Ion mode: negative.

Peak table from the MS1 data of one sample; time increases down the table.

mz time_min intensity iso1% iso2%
153.020 10.89 5.3e4 - -
273.073 10.89 5.3e4 - -
247.026 10.89 5.1e4 - -
88.041 10.89 5.0e4 - -
315.017 10.89 4.7e4 - -
347.026 10.89 4.5e4 - -
112.040 10.89 4.5e4 - -
193.036 10.89 4.5e4 - -
187.098 10.89 3.6e4 - -
102.028 10.89 3.5e4 - -
318.047 10.91 1.6e5 - -
362.006 10.91 1.3e5 - -
303.037 10.91 5.7e4 - -
168.991 10.92 1.7e5 - -
86.025 10.92 1.6e5 - -
170.994 10.92 6.3e4 - -
146.025 10.92 4.8e4 - -
507.081 10.94 7.2e4 32 -
395.029 10.94 2.4e5 22 -
132.972 10.94 9.4e4 - -
388.967 10.94 4.0e4 - -
83.025 10.94 3.7e4 - -
425.039 10.97 4.5e5 16 -
407.028 10.97 4.3e5 14 -
348.027 10.97 3.9e5 - -
390.037 10.97 3.6e5 - -
321.047 10.97 3.2e5 14 -
392.037 10.97 1.7e5 18 41
406.032 10.97 1.3e5 - -
424.041 10.97 1.0e5 - -
426.983 10.97 1.0e5 12 -
146.994 10.97 6.2e4 - -
404.029 10.97 5.9e4 - -
539.070 10.97 5.5e4 - -
326.974 10.97 5.2e4 - -
389.018 10.99 4.7e4 - -
537.055 10.99 1.1e5 - -
424.055 10.99 7.4e4 - -
82.030 10.99 5.0e4 - -
125.036 10.99 4.3e4 - -
385.028 10.99 4.2e4 - -
127.040 10.99 3.9e4 - -
284.979 10.99 3.9e4 - -
289.033 11.01 9.9e4 - -
81.046 11.02 9.4e4 - -
90.972 11.02 7.0e4 - -
129.092 11.02 6.6e4 - -
351.028 11.02 5.0e4 - -
101.036 11.02 4.8e4 - -
260.860 11.02 4.3e4 - -
237.125 11.04 1.0e5 - -
429.020 11.04 7.6e4 - -
517.971 11.04 7.1e4 37 -
560.906 11.04 5.1e4 - -
365.085 11.04 3.7e4 - -
572.961 11.04 3.7e4 - -
516.975 11.06 7.2e4 - -
558.913 11.06 6.8e4 - -
422.800 11.07 2.7e5 - -
158.925 11.07 1.5e5 - -
531.950 11.07 1.3e5 - -
142.051 11.07 1.3e5 - -
587.980 11.07 1.2e5 43 -
545.969 11.07 1.1e5 - -
392.904 11.07 1.0e5 - -
423.078 11.07 9.3e4 - -
217.036 11.07 7.8e4 - -
547.963 11.07 7.4e4 - -
422.778 11.07 5.4e4 - -
325.042 11.07 4.9e4 - -
381.039 11.07 4.4e4 - -
603.966 11.07 4.3e4 - -
264.161 11.07 3.7e4 - -
135.021 11.09 3.1e5 - -
78.959 11.09 3.0e5 - -
135.041 11.09 2.3e5 - -
138.038 11.09 1.7e5 - -
368.484 11.09 1.0e5 - -
453.071 11.09 6.0e4 - -
424.259 11.09 5.2e4 - -
598.103 11.09 5.2e4 - -
535.038 11.09 5.2e4 - -
246.019 11.09 4.3e4 - -
428.017 11.12 4.8e5 - -
367.487 11.12 2.1e5 - -
188.982 11.12 1.4e5 - -
228.984 11.12 1.4e5 - -
86.001 11.12 1.4e5 - -
261.025 11.12 9.0e4 - -
230.000 11.12 4.9e4 - -
239.004 11.12 4.5e4 - -
307.048 11.14 4.7e5 18 -
244.962 11.14 1.0e5 - -
423.255 11.14 4.2e5 - -
263.976 11.14 3.9e5 - -
422.783 11.14 2.2e5 - -
89.006 11.14 1.7e5 - -
713.506 11.14 1.3e5 - -
422.257 11.14 1.1e5 - -
536.960 11.14 9.7e4 - -
589.975 11.14 6.7e4 - -
71.014 11.17 4.3e5 - -
567.051 11.17 3.5e5 23 -
157.012 11.17 3.5e5 - -
72.993 11.17 3.0e5 - -
738.981 11.17 1.5e5 - -
367.988 11.17 1.3e5 - -
101.004 11.17 1.2e5 - -
218.024 11.17 1.2e5 - -
265.471 11.17 8.7e4 - -
688.965 11.17 6.4e4 - -
516.959 11.19 6.2e4 - -
423.247 11.19 3.3e5 - -
105.758 11.19 3.1e5 - -
421.998 11.19 2.4e5 - -
134.047 11.19 2.4e5 - -
88.986 11.19 2.1e5 - -
290.008 11.19 1.7e5 - -
439.055 11.19 1.6e5 - -
282.021 11.19 1.1e5 - -
421.990 11.19 8.6e4 - -
289.012 11.19 7.6e4 - -
424.015 11.21 2.3e5 - -
598.104 11.21 4.3e4 - -
422.794 11.22 3.9e5 18 -
112.988 11.22 3.9e5 - -
423.061 11.22 3.9e5 - -
422.057 11.22 2.8e5 - -
282.519 11.22 2.2e5 - -
161.026 11.22 1.8e5 - -
278.056 11.22 1.8e5 - -
306.052 11.22 1.6e5 - -
402.996 11.22 1.5e5 - -
427.031 11.22 1.3e5 - -
227.202 11.22 1.1e5 - -
421.798 11.22 1.1e5 - -
233.155 11.22 7.8e4 - -
421.043 11.22 6.7e4 - -
423.996 11.24 7.8e4 - -
207.096 11.24 1.8e5 - -
74.001 11.24 1.6e5 - -
277.057 11.24 8.4e4 - -
304.983 11.24 6.9e4 - -
422.066 11.24 5.8e4 - -
233.030 11.24 4.9e4 - -
423.260 11.26 1.8e5 - -
403.993 11.27 3.0e5 9 -
380.037 11.27 2.2e5 - -
423.070 11.27 1.8e5 - -
452.994 11.27 1.7e5 - -
135.064 11.27 1.1e5 - -
437.007 11.27 1.1e5 - -
422.263 11.27 5.5e4 - -
558.913 11.27 4.9e4 - -
289.116 11.27 4.6e4 - -
308.979 11.27 4.6e4 - -
453.071 11.27 4.5e4 - -
362.053 11.27 4.1e4 - -
110.025 11.29 4.8e5 - -
176.020 11.29 3.7e5 - -
104.036 11.29 3.0e5 - -
135.045 11.29 1.9e5 - -
135.013 11.29 1.5e5 - -
199.171 11.29 1.5e5 - -
101.005 11.29 1.0e5 - -
280.056 11.29 7.6e4 - -
423.105 11.29 7.4e4 - -
177.029 11.29 7.4e4 - -
319.044 11.29 6.6e4 - -
334.068 11.29 4.4e4 - -
378.038 11.31 3.5e5 - -
426.032 11.32 3.6e5 - -
423.253 11.32 2.8e5 - -
422.800 11.32 2.6e5 - -
143.108 11.32 1.6e5 - -
78.959 11.32 1.3e5 - -
116.035 11.32 1.1e5 - -
171.067 11.32 1.0e5 - -
423.078 11.32 8.3e4 - -
421.803 11.32 6.7e4 - -
280.984 11.32 6.6e4 - -
422.257 11.32 5.8e4 - -
277.145 11.32 5.8e4 - -
474.976 11.32 4.5e4 - -
317.032 11.32 4.5e4 - -
409.045 11.32 4.2e4 - -
348.059 11.32 4.1e4 - -
362.042 11.34 1.6e5 - -
130.051 11.34 1.4e5 - -
742.072 11.34 1.3e5 - -
96.978 11.34 1.2e5 - -
359.074 11.34 8.7e4 - -
129.092 11.34 8.0e4 - -
244.971 11.34 7.7e4 - -
438.996 11.34 6.9e4 - -
326.974 11.34 6.3e4 - -
392.029 11.34 6.1e4 - -
254.992 11.34 5.3e4 - -
309.993 11.34 5.3e4 - -
423.269 11.34 5.1e4 - -
365.086 11.34 4.3e4 - -
418.105 11.34 4.3e4 - -
527.067 11.34 4.1e4 - -
364.042 11.37 9.8e4 - -
130.087 11.37 7.6e4 - -
230.987 11.37 5.9e4 - -
385.009 11.37 5.7e4 - -
647.166 11.37 5.5e4 - -
244.962 11.37 4.0e4 - -
279.060 11.39 3.8e4 - -
175.036 11.42 3.6e5 - -
241.012 11.42 2.2e5 - -
135.039 11.42 1.4e5 - -
73.030 11.42 1.1e5 - -
207.095 11.42 1.1e5 - -
429.088 11.42 1.0e5 - -
432.092 11.42 7.1e4 - -
449.034 11.42 6.8e4 - -
259.023 11.42 6.5e4 - -
88.041 11.42 5.4e4 - -
556.980 11.42 4.8e4 - -
233.031 11.42 4.6e4 - -
545.970 11.42 3.9e4 - -
233.012 11.42 3.7e4 - -
425.081 11.44 2.3e5 17 -
135.046 11.44 1.7e5 - -
423.113 11.44 7.7e4 - -
74.001 11.44 5.7e4 - -
230.000 11.44 5.2e4 - -
389.017 11.44 4.3e4 - -
423.087 11.44 4.1e4 - -
288.976 11.44 3.8e4 - -
633.105 11.44 3.7e4 - -
135.037 11.47 2.8e5 - -
78.959 11.47 6.9e4 - -
233.155 11.47 6.5e4 - -
228.985 11.47 5.4e4 - -
342.076 11.47 3.6e4 - -
438.023 11.49 2.4e5 - -
161.046 11.49 1.0e5 - -
534.996 11.49 5.6e4 - -
421.990 11.49 3.7e4 - -
250.145 11.49 3.6e4 - -
533.088 11.51 1.1e5 - -
465.090 11.51 6.9e4 - -
135.073 11.52 4.6e5 - -
285.073 11.52 3.1e5 10 -
310.989 11.52 1.4e5 - -
239.004 11.52 1.3e5 - -
143.072 11.52 1.0e5 - -
142.051 11.52 1.0e5 - -
84.009 11.52 9.6e4 - -
404.006 11.52 8.0e4 - -
511.106 11.52 7.7e4 - -
157.051 11.52 7.7e4 - -
275.089 11.52 5.9e4 - -
235.046 11.52 5.2e4 - -
185.119 11.52 4.8e4 - -
645.043 11.52 3.6e4 - -
424.015 11.54 1.2e5 - -
341.074 11.54 1.5e5 - -
188.982 11.54 1.3e5 - -
111.020 11.54 9.7e4 - -
184.986 11.54 9.2e4 - -
220.179 11.54 6.0e4 - -
135.045 11.57 1.1e5 - -
146.046 11.57 9.0e4 - -
238.979 11.57 6.8e4 - -
206.031 11.57 6.6e4 - -
460.005 11.57 5.9e4 - -
423.113 11.57 5.9e4 - -
101.036 11.57 5.7e4 - -
736.986 11.57 5.2e4 - -
158.083 11.57 5.1e4 - -
423.087 11.57 5.0e4 - -
661.014 11.57 3.7e4 - -
444.009 11.59 3.6e4 - -
422.787 11.59 1.4e5 - -
683.000 11.59 7.2e4 32 -
185.082 11.59 7.2e4 - -
205.000 11.59 7.2e4 - -
123.057 11.59 6.3e4 - -
101.005 11.59 6.1e4 - -
263.022 11.59 6.0e4 - -
403.009 11.59 5.5e4 - -
675.014 11.59 4.8e4 - -
277.145 11.59 4.5e4 - -
235.171 11.59 4.4e4 - -
423.269 11.59 4.4e4 - -
421.795 11.59 4.3e4 - -
373.021 11.59 4.3e4 - -
350.043 11.61 3.2e5 - -
423.000 11.61 2.7e5 - -
368.978 11.61 4.2e4 - -
394.033 11.61 4.0e4 - -
112.988 11.62 4.4e5 - -
134.989 11.62 3.9e5 - -
134.048 11.62 8.6e4 - -
171.067 11.62 7.0e4 - -
96.009 11.62 6.7e4 - -
177.041 11.62 6.4e4 - -
366.039 11.62 3.6e4 - -
459.002 11.64 2.9e5 - -
667.027 11.64 2.3e5 27 -
293.050 11.64 1.8e5 16 -
336.011 11.64 1.4e5 26 -
185.112 11.64 1.0e5 - -
689.010 11.64 9.8e4 - -
402.012 11.64 7.6e4 - -
116.072 11.64 3.8e4 - -
334.011 11.66 3.7e5 - -
381.010 11.66 4.4e4 - -
135.073 11.67 3.6e5 - -
365.035 11.67 2.1e5 - -
149.010 11.67 7.5e4 - -
422.977 11.67 7.1e4 - -
301.036 11.67 5.8e4 - -
345.059 11.67 5.7e4 - -
474.977 11.67 5.7e4 - -
230.987 11.67 4.6e4 - -
88.041 11.67 4.6e4 - -
466.989 11.67 3.7e4 - -
418.105 11.67 3.7e4 - -
438.010 11.67 3.6e4 - -
206.938 11.67 3.6e4 - -
371.540 11.69 8.6e4 - -
365.022 11.69 7.4e4 - -
387.016 11.69 5.1e4 - -
127.040 11.69 4.8e4 - -
480.984 11.69 4.1e4 - -
135.050 11.69 4.0e4 - -
744.089 11.72 1.3e5 - -
445.006 11.72 8.8e4 - -
114.056 11.72 5.8e4 - -
230.000 11.72 5.8e4 - -
159.067 11.72 5.2e4 - -
172.986 11.72 4.5e4 - -
568.073 11.74 4.9e4 - -
404.029 11.74 1.1e5 23 -
98.967 11.74 1.1e5 - -
161.046 11.74 9.9e4 - -
238.008 11.74 3.9e4 - -
335.044 11.77 3.8e5 15 -
98.025 11.77 1.9e5 - -
395.029 11.77 1.5e5 - -
134.048 11.77 7.6e4 - -
291.088 11.77 5.7e4 - -
392.038 11.77 5.4e4 - -
112.041 11.77 5.4e4 - -
213.187 11.77 5.1e4 - -
388.967 11.77 4.8e4 - -
190.036 11.77 4.5e4 - -
121.041 11.77 4.5e4 - -
199.098 11.77 4.4e4 - -
364.054 11.79 4.6e4 - -
135.036 11.79 3.6e5 - -
168.982 11.79 1.4e5 - -
390.037 11.79 1.0e5 - -
334.048 11.79 1.0e5 - -
115.040 11.79 7.3e4 - -
154.015 11.79 6.9e4 - -
135.039 11.79 6.1e4 - -
220.179 11.79 5.3e4 - -
403.032 11.79 4.5e4 - -
141.020 11.79 4.0e4 - -
335.027 11.79 3.7e4 - -
134.989 11.82 1.8e5 - -
318.048 11.82 7.8e4 - -
483.044 11.84 1.0e5 23 -
424.042 11.85 4.7e5 - -
135.074 11.85 7.2e4 - -
336.058 11.85 5.2e4 - -
148.034 11.85 4.2e4 - -
119.035 11.85 3.9e4 - -
162.013 11.85 3.9e4 - -
71.014 11.87 2.8e5 - -
154.999 11.87 2.5e5 - -
135.037 11.87 2.1e5 - -
439.035 11.87 1.4e5 14 -
100.988 11.87 1.3e5 - -
205.036 11.87 1.0e5 - -
122.025 11.87 5.4e4 - -
152.036 11.87 5.0e4 - -
138.985 11.87 4.6e4 - -
175.017 11.87 3.9e4 - -
156.031 11.87 3.8e4 - -
82.030 11.87 3.8e4 - -
337.042 11.89 1.2e5 18 -
417.054 11.89 7.4e4 - -
427.056 11.90 1.2e5 - -
279.036 11.90 9.0e4 - -
144.031 11.90 6.7e4 - -
440.999 11.90 6.6e4 - -
406.045 11.90 5.5e4 - -
819.173 11.90 4.9e4 - -
348.058 11.90 4.6e4 - -
235.171 11.90 4.3e4 - -
121.041 11.90 3.7e4 - -
393.049 11.92 1.1e5 - -
353.054 11.92 4.6e4 - -
